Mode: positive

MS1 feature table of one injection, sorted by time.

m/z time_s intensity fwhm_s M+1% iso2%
787.206 259 1.2e1 3 - -
156.965 259 1.1e1 5 - -
157.999 260 1.8e1 5 - -
593.150 260 1.4e1 6 - -
113.961 261 6.3e1 19 - -
186.958 261 4.4e1 4 - -
128.946 261 4.7e1 10 - -
110.015 261 1.4e1 10 - -
579.163 262 9.1e0 4 - -
593.140 262 1.5e1 3 - -
112.957 262 1.4e1 3 - -
100.505 262 1.2e1 7 - -
779.158 263 6.6e1 2 - -
179.065 263 5.9e1 3 - -
105.032 263 2.4e1 3 - -
406.045 263 2.2e1 3 - -
518.208 263 1.9e1 4 - -
611.144 264 1.8e1 4 - -
780.177 264 1.7e1 4 - -
820.163 265 2.8e1 4 - -
623.114 265 2.3e1 4 - -
421.059 265 1.9e1 5 - -
819.171 265 6.7e1 4 - -
841.109 265 6.5e1 4 35 -
840.098 265 5.2e1 3 - -
809.174 265 4.8e1 5 - -
785.176 265 3.9e1 5 - -
1465.238 265 3.6e1 3 - -
1271.307 265 2.4e1 3 - -
1466.284 265 1.6e1 3 - -
340.041 266 2.5e1 3 - -
100.501 269 1.0e1 3 - -
115.962 269 7.1e0 4 - -
114.967 269 1.6e1 8 - -
483.234 270 5.4e1 4 - -
111.979 270 1.5e1 11 - -
156.965 270 9.9e0 7 - -
737.380 270 8.1e0 5 - -
736.718 270 1.2e1 3 - -
182.958 270 7.1e0 5 - -
